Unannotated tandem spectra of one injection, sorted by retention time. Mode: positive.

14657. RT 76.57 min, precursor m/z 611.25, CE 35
mz,intensity
265.2127,7
275.2587,6
281.1821,10
299.1707,52
307.9525,12
313.2408,7
318.2969,6
325.0545,8
386.3348,6
395.4601,8
430.3595,49
431.1761,9
476.2914,100
499.2030,7
549.5497,10
567.6285,6
583.4026,7
592.7875,17
593.5468,11
594.4564,10
596.5901,11
601.4351,6

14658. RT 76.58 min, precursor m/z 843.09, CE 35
mz,intensity
220.1796,12
401.4318,26
459.3489,28
549.4955,100
573.4687,83
694.8297,37
729.4952,42
758.1303,76
798.7445,99

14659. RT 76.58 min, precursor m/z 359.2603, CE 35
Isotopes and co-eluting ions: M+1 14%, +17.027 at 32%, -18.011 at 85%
mz,intensity
247.2537,4
251.2194,24
265.2368,7
267.2754,3
277.1549,4
315.2507,6
323.2406,6
340.7070,14
341.3616,100
342.1825,5

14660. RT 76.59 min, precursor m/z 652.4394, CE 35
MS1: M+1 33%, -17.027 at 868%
mz,intensity
286.1566,5
345.0479,10
383.3618,7
424.3920,7
465.4121,14
469.4812,6
499.0722,4
521.6678,14
530.5408,11
532.8507,12
545.1341,4
554.2277,9
564.6384,15
579.1710,6
599.3149,5
600.4174,59
614.5626,7
618.0331,67
619.5290,4
623.5539,10
635.7381,100
636.5386,13

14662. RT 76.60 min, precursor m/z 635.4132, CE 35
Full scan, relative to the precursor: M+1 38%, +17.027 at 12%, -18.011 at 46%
mz,intensity
255.2518,17
307.3432,13
369.3633,24
387.0431,7
389.1356,41
419.0474,4
437.5256,4
441.3194,12
501.3084,21
522.4418,9
563.2114,10
563.9796,81
599.5355,100
615.7437,18
616.8819,85
617.5067,59

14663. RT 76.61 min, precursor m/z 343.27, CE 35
mz,intensity
307.3708,7
325.2173,100

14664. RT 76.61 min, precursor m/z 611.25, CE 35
mz,intensity
211.1421,8
299.2162,66
313.2947,27
319.3775,6
325.1936,14
392.3801,12
414.2240,8
430.2391,79
431.1254,12
442.3019,6
476.2349,100
479.0636,7
494.3102,8
538.6769,12
539.7921,13
550.5374,10
552.1627,18
583.4770,18
593.5393,33
594.1949,11
595.6569,10
597.3256,6

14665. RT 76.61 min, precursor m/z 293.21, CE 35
mz,intensity
133.1461,3
169.2196,8
191.0549,4
201.2156,4
210.9166,4
212.8517,4
217.0655,8
223.0220,11
235.0202,9
248.2016,6
275.2286,100

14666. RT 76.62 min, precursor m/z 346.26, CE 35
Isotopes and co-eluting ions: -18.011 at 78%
mz,intensity
155.0987,8
165.1539,8
188.7951,8
191.0193,7
193.0766,39
197.9795,19
211.2458,15
223.1357,14
231.8839,28
235.0772,16
248.2481,9
249.1714,13
251.3111,10
273.0276,14
275.2061,30
295.0545,11
301.2700,14
315.1810,27
322.6909,17
327.8848,63
328.9922,53
337.0270,100

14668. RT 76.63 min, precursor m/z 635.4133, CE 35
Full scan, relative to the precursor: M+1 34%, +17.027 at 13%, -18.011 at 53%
mz,intensity
293.3160,3
351.3374,23
417.7777,5
441.3940,38
446.9223,5
474.5668,4
498.2565,4
520.6535,16
528.8677,4
532.8318,10
536.8842,13
537.6594,3
554.8654,4
574.4409,8
589.9027,10
591.0251,8
599.1512,58
607.4640,5
611.9694,6
616.8412,100
617.7523,3

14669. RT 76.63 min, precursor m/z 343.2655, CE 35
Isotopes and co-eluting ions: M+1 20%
mz,intensity
307.2424,4
325.2319,100

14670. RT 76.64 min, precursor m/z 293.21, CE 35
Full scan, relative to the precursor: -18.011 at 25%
mz,intensity
233.0737,3
235.2304,5
239.2113,4
257.2343,8
275.1784,100

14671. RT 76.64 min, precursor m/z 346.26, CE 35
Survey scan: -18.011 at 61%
mz,intensity
163.1197,15
166.9743,14
176.8450,30
209.0255,12
210.9892,17
221.1592,9
225.1207,6
241.2460,16
251.3058,8
275.2556,54
288.2326,10
293.2036,31
296.7195,10
297.3675,11
301.0950,10
304.3400,10
305.3485,8
309.9874,35
310.8495,15
326.6660,24
328.1377,100
329.1320,13

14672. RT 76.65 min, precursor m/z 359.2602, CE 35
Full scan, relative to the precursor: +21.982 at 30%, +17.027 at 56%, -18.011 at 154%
mz,intensity
247.2791,4
251.2496,16
265.2396,12
313.3234,6
318.8415,4
323.2223,4
327.3992,5
340.6874,7
341.3683,100

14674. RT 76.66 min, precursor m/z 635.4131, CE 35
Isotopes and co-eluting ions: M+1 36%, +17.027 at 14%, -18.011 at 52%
mz,intensity
229.1285,22
459.4337,46
503.2131,9
506.6988,24
575.2597,16
589.2010,38
599.4318,86
617.1724,100
618.0438,15

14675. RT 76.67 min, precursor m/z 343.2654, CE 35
mz,intensity
325.2214,100

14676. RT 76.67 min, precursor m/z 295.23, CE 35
mz,intensity
210.9465,6
259.0809,8
277.1797,100

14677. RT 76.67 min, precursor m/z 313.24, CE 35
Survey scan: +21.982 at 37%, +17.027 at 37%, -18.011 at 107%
mz,intensity
185.0638,4
202.8067,17
253.0865,3
277.2241,18
295.2335,100

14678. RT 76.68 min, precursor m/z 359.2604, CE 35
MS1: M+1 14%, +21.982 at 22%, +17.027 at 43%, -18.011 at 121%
mz,intensity
323.1389,6
328.1116,3
341.3029,100

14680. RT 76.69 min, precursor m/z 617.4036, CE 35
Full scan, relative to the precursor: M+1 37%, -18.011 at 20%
mz,intensity
337.2928,4
348.8259,3
367.3015,11
407.9048,4
425.0181,5
476.4124,13
534.1020,4
535.4890,4
542.3314,18
576.2974,4
580.8222,4
586.0324,20
594.5322,13
596.0192,9
599.3041,100
600.2548,10

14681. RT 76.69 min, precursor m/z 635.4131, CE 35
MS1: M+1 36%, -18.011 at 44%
mz,intensity
330.2184,7
370.9979,48
401.2134,13
441.3380,22
493.3746,28
593.6238,12
600.6207,15
608.4984,15
618.4214,100
619.3500,5

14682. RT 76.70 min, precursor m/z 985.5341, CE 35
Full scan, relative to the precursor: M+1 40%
mz,intensity
349.0738,13
351.3908,39
597.5898,22
755.9423,71
887.1022,100
894.1295,72

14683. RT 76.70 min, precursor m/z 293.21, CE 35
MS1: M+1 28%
mz,intensity
257.1720,7
275.1787,100

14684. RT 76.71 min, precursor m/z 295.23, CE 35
mz,intensity
211.0679,5
224.9458,5
259.1486,7
277.2537,100

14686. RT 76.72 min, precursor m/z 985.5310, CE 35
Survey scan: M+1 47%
mz,intensity
348.8849,12
488.0638,36
673.5507,100
679.8005,46
711.5273,51
725.0080,98
809.6885,23
874.2476,96
887.6689,57
948.7012,39
966.4956,60
967.4869,45

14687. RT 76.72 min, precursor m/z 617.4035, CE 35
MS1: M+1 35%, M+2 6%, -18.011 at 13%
mz,intensity
179.0211,76
282.1748,24
389.0740,100
453.4188,95
502.5341,23
522.9590,74
525.0608,37
570.7600,81
600.1262,33

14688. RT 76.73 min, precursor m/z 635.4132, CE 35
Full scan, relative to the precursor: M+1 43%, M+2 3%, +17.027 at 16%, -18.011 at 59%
mz,intensity
254.8878,4
278.9884,18
302.2361,24
313.1783,7
405.3394,7
420.2808,17
436.7014,100
463.4164,25
505.4534,17
590.2297,19
593.5052,32
600.2394,19
618.4534,61
619.4984,97

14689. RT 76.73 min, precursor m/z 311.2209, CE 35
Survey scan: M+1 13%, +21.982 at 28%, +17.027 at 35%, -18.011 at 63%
mz,intensity
203.0697,11
277.1482,13
295.1400,100

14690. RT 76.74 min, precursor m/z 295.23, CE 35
mz,intensity
170.9947,5
193.0605,3
211.0606,7
225.2377,3
259.1420,7
277.1756,100

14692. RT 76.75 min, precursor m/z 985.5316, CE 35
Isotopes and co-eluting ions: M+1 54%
mz,intensity
325.7638,14
442.5101,11
671.2535,7
710.6360,19
725.4923,50
768.5046,23
807.0801,48
809.3420,100
839.3931,31
851.5731,24
884.1145,23
913.7690,90
952.5002,21
966.8533,9
967.6635,56

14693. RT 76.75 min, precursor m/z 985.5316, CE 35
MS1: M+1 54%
mz,intensity
431.7909,19
644.4904,26
669.5283,31
760.3480,87
803.4620,28
839.5245,68
856.3650,56
904.0872,100
924.8282,37
967.6949,89
968.3625,95

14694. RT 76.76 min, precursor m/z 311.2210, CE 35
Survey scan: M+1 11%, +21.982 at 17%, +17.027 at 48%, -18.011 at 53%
mz,intensity
185.0822,7
202.9559,16
253.3085,5
271.1272,3
277.1586,14
294.3363,15
295.1468,100
304.2535,4

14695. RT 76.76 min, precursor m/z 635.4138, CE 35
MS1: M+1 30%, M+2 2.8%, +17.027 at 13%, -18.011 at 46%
mz,intensity
290.3241,26
303.9232,29
382.2800,100
442.4843,28
478.5746,49
527.1884,21
531.6362,57
592.8365,74
615.5825,7
618.3771,29
619.5386,28

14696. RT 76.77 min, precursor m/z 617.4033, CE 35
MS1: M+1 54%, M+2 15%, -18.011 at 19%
mz,intensity
195.1206,47
232.9877,25
307.2230,18
399.9942,69
441.3610,27
455.2244,67
468.5096,15
508.3152,12
519.4142,94
539.0645,59
553.6097,43
556.9831,11
580.9656,50
588.7115,38
598.8796,65
599.5724,100
600.3452,19
602.2660,24

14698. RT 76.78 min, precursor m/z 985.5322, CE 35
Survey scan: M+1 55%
mz,intensity
618.6763,100
646.5311,52
682.6970,65
810.5778,24
968.5348,31

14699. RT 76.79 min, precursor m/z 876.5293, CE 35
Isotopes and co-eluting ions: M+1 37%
mz,intensity
232.9097,7
269.1965,17
294.9430,6
299.3160,5
309.1302,27
355.2007,23
387.0641,11
411.3019,14
445.2206,8
447.2740,11
482.4700,12
485.2466,14
503.1134,6
521.1617,4
665.3632,16
675.9144,27
753.5622,11
777.4533,20
831.4168,7
858.6523,7
859.3288,100
865.7081,5

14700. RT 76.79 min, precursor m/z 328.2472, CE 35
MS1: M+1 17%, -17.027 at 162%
mz,intensity
155.2000,7
190.1292,4
198.9711,28
216.0346,4
218.1395,5
230.2499,3
271.2574,7
275.3181,29
290.9117,7
292.9918,36
297.3560,11
310.3232,100
311.2005,44

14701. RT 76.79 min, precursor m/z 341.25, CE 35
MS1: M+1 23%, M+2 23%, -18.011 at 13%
mz,intensity
121.0010,7
187.1087,4
247.1506,11
323.2456,100

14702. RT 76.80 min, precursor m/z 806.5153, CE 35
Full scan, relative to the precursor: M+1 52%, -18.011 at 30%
mz,intensity
558.3217,61
559.1495,48
608.0239,29
648.3928,86
760.5370,54
788.2211,100

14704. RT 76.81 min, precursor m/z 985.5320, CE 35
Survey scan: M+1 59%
mz,intensity
497.9560,40
657.4005,24
674.0284,20
739.6923,5
791.6555,56
809.4991,100
836.6294,43
922.3083,53
926.9716,36
959.5061,18

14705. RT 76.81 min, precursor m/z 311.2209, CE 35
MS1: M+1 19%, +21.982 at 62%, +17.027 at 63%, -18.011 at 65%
mz,intensity
253.1449,17
275.2603,25
293.1465,100

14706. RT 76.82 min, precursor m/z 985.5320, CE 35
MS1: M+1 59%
mz,intensity
327.7623,10
343.1824,4
463.3452,50
555.5993,19
617.3655,9
660.8635,100
711.2662,21
753.6276,13
799.2496,38
810.5441,23
813.3148,28
831.6293,13
851.2620,58
856.0819,47
915.4575,13
951.6309,26
968.8685,33

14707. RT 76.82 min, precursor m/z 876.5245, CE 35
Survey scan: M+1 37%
mz,intensity
264.9782,9
269.2346,27
307.1508,18
309.3070,8
312.9163,13
351.1173,22
401.3387,24
529.3716,8
535.5696,11
568.5418,13
620.7518,13
621.7888,8
665.3806,23
727.4412,30
753.2022,13
779.1307,6
815.2465,24
817.4986,11
819.2938,7
841.1440,57
858.9891,91
859.6913,100

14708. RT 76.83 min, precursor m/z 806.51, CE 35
mz,intensity
385.8401,17
450.4655,8
541.4141,13
559.5716,54
560.6052,12
589.2637,12
644.5017,28
752.5253,16
769.5578,14
771.2156,7
788.5817,100

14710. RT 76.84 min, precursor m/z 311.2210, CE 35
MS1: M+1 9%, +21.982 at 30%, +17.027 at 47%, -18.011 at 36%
mz,intensity
229.1222,14
235.1467,7
252.9100,9
283.0923,4
293.1432,100

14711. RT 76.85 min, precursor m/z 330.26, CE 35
mz,intensity
148.0499,6
167.9656,3
173.0128,12
174.7979,21
195.1837,4
204.9708,5
210.8292,8
228.2077,4
252.0098,9
252.9281,6
253.9572,17
259.2745,7
277.1225,4
287.9824,13
295.2206,100
299.1713,9
300.7103,12
302.1918,5
312.1896,25
313.3527,14
314.9268,4
321.3412,37

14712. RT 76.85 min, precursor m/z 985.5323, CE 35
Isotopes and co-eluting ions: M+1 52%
mz,intensity
454.0898,100
485.5045,20
702.4484,33
810.5443,13
831.7938,54
915.7765,36
960.3510,51
969.8816,14

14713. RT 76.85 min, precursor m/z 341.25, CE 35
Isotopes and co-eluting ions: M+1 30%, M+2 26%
mz,intensity
305.2520,4
323.3304,100

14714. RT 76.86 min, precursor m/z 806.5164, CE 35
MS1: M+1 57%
mz,intensity
481.4260,10
482.5643,5
509.9100,4
521.3984,6
542.5779,8
546.5096,10
557.9793,4
559.2581,55
560.3137,32
590.2073,14
606.5992,6
624.4519,9
650.4560,15
669.4904,29
679.5128,9
691.7038,13
752.6516,14
754.2397,13
765.2010,6
770.3920,21
775.0435,13
788.5283,100

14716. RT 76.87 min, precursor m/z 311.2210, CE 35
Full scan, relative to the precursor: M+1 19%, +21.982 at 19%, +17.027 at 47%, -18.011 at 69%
mz,intensity
253.1654,4
275.3196,23
293.1820,100

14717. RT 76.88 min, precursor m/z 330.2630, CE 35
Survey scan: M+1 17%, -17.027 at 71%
mz,intensity
155.1419,15
187.9229,5
260.0680,5
269.7887,10
284.1758,10
295.1556,100
298.0956,10
299.2465,4
303.0599,7
310.3510,4
312.3206,31
313.1707,22
315.0380,18
320.6599,4

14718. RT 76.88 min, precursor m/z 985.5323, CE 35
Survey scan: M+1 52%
mz,intensity
461.7582,46
599.4859,15
699.1231,19
707.4927,10
747.3732,100
841.3046,59
876.4711,39
905.9297,22
967.1519,39
969.8749,20

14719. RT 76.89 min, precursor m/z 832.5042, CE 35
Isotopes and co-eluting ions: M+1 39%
mz,intensity
265.2834,4
269.0059,12
299.3375,4
309.2922,9
397.1978,4
491.3105,5
665.5163,6
692.5488,3
771.5881,3
786.6036,4
788.6279,4
793.5342,4
815.2100,100

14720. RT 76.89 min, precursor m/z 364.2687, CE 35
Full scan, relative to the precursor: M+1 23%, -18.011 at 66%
mz,intensity
155.0369,5
169.0956,4
182.8777,11
193.2439,5
194.9488,6
204.1685,4
205.1629,8
211.0838,8
266.1444,3
267.2500,4
278.2306,5
280.1045,7
302.1215,4
319.7339,5
323.0807,6
328.8589,20
333.3051,20
346.1576,100
347.0311,17
348.8765,4
350.3051,9
355.2972,11

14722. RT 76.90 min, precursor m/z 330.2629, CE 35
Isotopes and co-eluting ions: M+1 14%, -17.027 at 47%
mz,intensity
155.0363,4
162.0270,4
172.9788,4
221.0469,3
254.2340,5
277.1782,18
287.9001,6
295.0948,100
298.9514,5
312.2230,22
313.0290,10
314.9011,4

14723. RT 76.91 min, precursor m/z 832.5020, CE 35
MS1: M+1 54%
mz,intensity
262.7994,12
309.0170,4
491.3375,5
584.6380,8
602.2031,3
686.2484,4
778.7533,13
791.8530,7
815.2503,100

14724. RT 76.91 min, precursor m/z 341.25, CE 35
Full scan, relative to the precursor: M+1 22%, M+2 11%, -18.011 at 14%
mz,intensity
247.3022,9
323.3221,100

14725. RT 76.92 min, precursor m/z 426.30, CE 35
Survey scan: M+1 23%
mz,intensity
165.1824,25
245.9966,16
280.3223,16
285.1605,5
288.1590,9
295.1212,10
307.1758,5
338.3457,10
366.4015,13
368.2018,3
371.1346,4
380.1800,11
384.7167,3
390.0242,4
391.2630,3
405.1981,14
408.1087,100
409.4103,10
411.3042,7
417.3852,13

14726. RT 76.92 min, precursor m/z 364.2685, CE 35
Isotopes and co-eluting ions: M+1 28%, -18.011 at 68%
mz,intensity
112.8919,14
127.1706,12
133.1378,19
135.1719,12
147.1657,11
165.0651,20
183.0451,16
251.1067,15
278.2890,18
293.9891,21
296.0543,17
299.9751,14
308.2519,26
315.2902,15
328.0175,23
331.3673,31
333.2433,17
343.2462,11
345.4232,11
346.3348,100
354.7526,15
356.0152,15

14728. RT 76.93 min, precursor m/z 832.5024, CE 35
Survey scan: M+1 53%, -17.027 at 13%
mz,intensity
269.3157,4
355.1104,4
577.1254,4
639.7679,5
770.9337,3
813.6498,8
815.2486,100

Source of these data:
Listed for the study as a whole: food metagenome, blank sample
Mass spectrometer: LTQ-FT (Thermo Fisher Scientific)
This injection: food: Pork hum; organism: food metagenome
Project: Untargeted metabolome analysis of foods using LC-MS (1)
